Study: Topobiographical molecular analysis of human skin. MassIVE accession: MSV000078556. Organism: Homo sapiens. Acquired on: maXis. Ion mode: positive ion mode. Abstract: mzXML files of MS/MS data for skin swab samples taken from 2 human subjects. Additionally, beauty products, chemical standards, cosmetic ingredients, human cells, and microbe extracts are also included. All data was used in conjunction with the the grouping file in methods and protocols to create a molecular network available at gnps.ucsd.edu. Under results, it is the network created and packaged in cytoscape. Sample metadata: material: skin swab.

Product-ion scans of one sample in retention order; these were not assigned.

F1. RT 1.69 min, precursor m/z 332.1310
weak (below 10%):
106.034 123.047 151.066 154.974 198.119 199.133 242.155 295.018 313.198
medium (10-30%):
150.061
strong (above 30% of base peak):
105.032 149.058

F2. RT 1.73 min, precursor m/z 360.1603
weak (below 10%):
172.990 177.088 197.040 251.087 266.255 296.996 316.822 322.106 341.989 345.299
medium (10-30%):
164.076
strong (above 30% of base peak):
105.032 163.073

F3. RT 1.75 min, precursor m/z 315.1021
weak (below 10%):
153.045 178.089 189.044 229.091 235.091 253.072 313.205
medium (10-30%):
105.031 106.036 150.061 313.160
strong (above 30% of base peak):
149.058 177.089

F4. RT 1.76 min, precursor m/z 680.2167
weak (below 10%):
110.039 188.017 211.062 237.080 282.940 289.144 299.072 339.101 346.967 359.714 367.138 436.084 443.053 549.130 549.517 640.659
medium (10-30%):
338.103 366.136
strong (above 30% of base peak):
337.103 365.133

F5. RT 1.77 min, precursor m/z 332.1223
weak (below 10%):
106.035 132.971 145.024 151.037 151.062 158.081 177.088 180.977 214.050 224.051 235.085 249.175 268.006 285.077
medium (10-30%):
105.031 150.061
strong (above 30% of base peak):
149.058

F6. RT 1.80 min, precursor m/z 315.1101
weak (below 10%):
106.032 106.050 115.054 117.001 136.073 137.091 172.040 178.098 228.893 233.223 234.984 238.911 243.050 263.224 272.957 292.069 313.159
medium (10-30%):
105.031 150.061
strong (above 30% of base peak):
149.058 177.089

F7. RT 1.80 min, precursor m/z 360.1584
weak (below 10%):
106.035 115.984 135.045 149.021 153.983 165.084 198.010 201.158 209.065 211.065 216.024 232.065 305.060 322.113 341.997 357.294
medium (10-30%):
164.076
strong (above 30% of base peak):
105.031 163.073

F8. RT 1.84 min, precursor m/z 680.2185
weak (below 10%):
149.059 217.086 225.106 310.894 324.007 325.196 339.109 340.289 343.093 357.956 363.992 367.136 369.054 412.837 416.063 436.055 552.018 631.453 638.035 651.549
medium (10-30%):
338.101
strong (above 30% of base peak):
337.103 365.133 366.135

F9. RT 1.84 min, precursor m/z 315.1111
weak (below 10%):
120.101 123.042 141.088 149.103 151.060 169.080 178.095 178.998 179.097 181.017 185.084 230.891 252.118 254.206 271.992 274.108 277.164 281.164 308.668 313.159 313.196 313.254
medium (10-30%):
106.034 150.061 177.089
strong (above 30% of base peak):
105.031 149.058

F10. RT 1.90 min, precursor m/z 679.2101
weak (below 10%):
186.994 189.055 191.017 211.979 239.945 335.174 337.168 339.029 339.108 343.086 364.944 365.740 367.138 403.075 425.139 435.847 443.539 493.501 519.006 572.549 587.994 591.151 630.115
medium (10-30%):
338.104
strong (above 30% of base peak):
337.102 365.134 366.136

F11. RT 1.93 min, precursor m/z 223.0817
strong (above 30% of base peak):
95.058 98.976 105.043 123.115 135.080 143.067 143.996 147.042 147.082 149.030 151.042 159.022 161.019 168.104 175.942 177.130 186.000 186.103 187.029 189.126 198.007 201.017 203.052 205.086 207.097 207.135 207.175 210.098 211.062 217.031 218.994

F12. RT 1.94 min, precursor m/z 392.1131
weak (below 10%):
91.059 111.044 114.092 123.040 135.038 147.042 149.021 151.037 153.062 159.046 173.057 179.003 181.050 193.048 193.081 207.029 223.065 227.031 228.099 233.077 245.040 254.101 265.082 287.112 289.269 291.035 302.119 337.102 367.193
medium (10-30%):
105.035 119.048 223.103 251.042 304.088 330.177
strong (above 30% of base peak):
303.083

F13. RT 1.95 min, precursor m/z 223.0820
medium (10-30%):
141.955
strong (above 30% of base peak):
105.032 113.060 115.054 116.065 117.001 123.042 127.010 142.960 148.987 149.011 149.091 165.083 167.103 169.085 177.147 181.084 184.963 187.056 190.056 194.051 198.973 199.021 202.011 205.081 206.049 206.123 207.023 207.062 207.098 215.020 221.014 221.080

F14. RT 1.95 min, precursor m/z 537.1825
weak (below 10%):
192.101 207.101 210.067 217.063 221.112 231.063 234.153 237.208 247.931 261.105 265.098 295.124 331.993 335.062 398.085 435.055 492.054
medium (10-30%):
267.118 339.102 365.135
strong (above 30% of base peak):
225.104 337.103 338.104

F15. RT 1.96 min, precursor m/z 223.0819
strong (above 30% of base peak):
105.032 117.977 118.996 123.082 124.012 133.068 137.056 141.962 145.065 147.049 149.050 152.058 159.966 161.090 175.033 177.089 181.917 182.118 186.945 189.090 189.125 196.067 197.004 205.081 207.094 216.094 221.072 221.106

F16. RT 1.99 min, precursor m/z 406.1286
weak (below 10%):
96.055 124.046 130.978 139.004 139.038 147.046 147.078 159.067 163.036 166.056 174.920 177.054 179.075 185.057 201.130 207.101 223.094 235.051 239.077 248.097 251.040 282.161 303.156 305.093 306.089 329.040 347.071 359.130 363.006 376.065 403.155
medium (10-30%):
104.070 123.043 151.038 304.089
strong (above 30% of base peak):
303.084

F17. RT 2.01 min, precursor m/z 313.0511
weak (below 10%):
97.066 124.081 127.033 148.972 149.130 177.090 199.973 228.021 238.997 257.054 263.069 265.014 292.041 295.185 296.287 311.139 311.318
medium (10-30%):
105.031 150.060
strong (above 30% of base peak):
149.058

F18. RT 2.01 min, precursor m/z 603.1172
weak (below 10%):
134.987 140.038 145.062 147.047 148.054 163.077 165.058 189.056 224.999 241.098 266.067 269.062 273.078 287.119 330.940 352.656 366.073 379.075 381.063 456.100 582.530 588.225
medium (10-30%):
103.022 123.041 135.045 139.038 207.059 261.108 292.089 314.074 331.079 365.124 455.097 531.124
strong (above 30% of base peak):
291.084 313.062

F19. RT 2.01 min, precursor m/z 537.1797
weak (below 10%):
119.053 219.021 223.090 225.109 239.058 241.132 245.009 248.100 255.012 291.080 292.085 338.034 339.105 346.031 365.135 366.142 448.106 449.066 462.128 470.513 527.990
medium (10-30%):
139.038 303.083 338.106
strong (above 30% of base peak):
337.103

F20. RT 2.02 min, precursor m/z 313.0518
weak (below 10%):
125.095 150.060 175.004 200.125 221.115 245.087 269.046 273.022 294.128 311.148 311.247
medium (10-30%):
177.091
strong (above 30% of base peak):
105.032 149.058

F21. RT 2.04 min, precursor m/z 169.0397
weak (below 10%):
95.046 99.039 110.037 111.042 111.999 119.094 121.061 123.045 124.015 125.058 126.062 133.015 137.032 142.057 153.089 167.064 167.118
medium (10-30%):
107.085 109.026 111.006 126.030 127.036 138.047 151.074 154.025
strong (above 30% of base peak):
141.053

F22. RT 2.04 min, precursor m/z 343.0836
weak (below 10%):
106.035 107.046 110.039 115.048 125.062 127.071 133.082 140.042 163.107 182.055 185.090 193.050 197.046 200.978 207.069 207.124 232.056 261.093 265.020 270.093 277.078 289.137 295.073 298.158 304.047 325.089 326.125 327.081 328.096 341.160 341.261 341.310
medium (10-30%):
105.032 164.077 181.047
strong (above 30% of base peak):
163.073

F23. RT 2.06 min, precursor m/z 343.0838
weak (below 10%):
106.037 107.040 123.042 124.050 165.017 165.079 166.056 193.046 194.085 205.043 207.066 217.034 223.068 233.008 233.062 261.025 274.032 296.027 327.087
medium (10-30%):
164.072 181.048
strong (above 30% of base peak):
105.031 163.073

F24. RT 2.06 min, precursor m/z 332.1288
weak (below 10%):
106.040 108.019 151.066 151.092 151.113 169.049 171.029 171.092 183.104 190.048 209.118 232.062 252.083 289.110 290.020 290.054 298.196 301.104
medium (10-30%):
150.062
strong (above 30% of base peak):
105.032 149.058

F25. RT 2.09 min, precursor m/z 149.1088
medium (10-30%):
131.107 138.043 149.112
strong (above 30% of base peak):
105.033 106.037 117.092

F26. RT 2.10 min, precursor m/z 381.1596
weak (below 10%):
105.035 147.034 165.050 171.093 173.042 183.103 203.032 216.087 223.079 237.129 237.935 245.068 246.087 252.107 289.133 297.078 298.034 305.085 312.161 337.182 343.117 345.077
medium (10-30%):
96.997 205.073 234.073 235.092 335.174 379.125
strong (above 30% of base peak):
233.067 251.077

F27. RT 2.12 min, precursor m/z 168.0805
weak (below 10%):
109.048 109.063 110.005 111.011 124.079 125.022 125.983 126.950 132.061 132.108 143.994 147.031 148.877 151.120 153.089 158.071 159.070 161.082 165.066
medium (10-30%):
131.105 149.966 150.118
strong (above 30% of base peak):
117.089 149.116

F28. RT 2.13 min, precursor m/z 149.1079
weak (below 10%):
131.969
medium (10-30%):
106.036 107.042 112.044 121.030 124.015 132.001 138.040
strong (above 30% of base peak):
105.032

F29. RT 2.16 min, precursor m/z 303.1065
weak (below 10%):
91.057 94.038 105.037 125.093 133.079 139.072 140.068 142.072 149.055 151.070 152.043 152.060 155.034 156.132 168.052 174.014 181.063 185.114 193.067 197.054 202.070 205.088 212.091 214.071 241.083 245.067 253.096 254.092 256.013 272.917 273.106 285.276 287.277
medium (10-30%):
122.034 138.062
strong (above 30% of base peak):
137.058

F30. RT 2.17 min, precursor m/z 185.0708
weak (below 10%):
93.027 95.010 97.967 99.042 100.990 109.065 110.035 111.042 113.964 123.044 123.082 126.059 127.036 127.074 131.974 138.029 139.037 141.089 141.956 142.061 150.137 152.949 155.032 155.066 155.103 156.069 157.086 165.085 169.048 170.056 173.076 174.074 183.051
strong (above 30% of base peak):
125.057 153.053 154.059
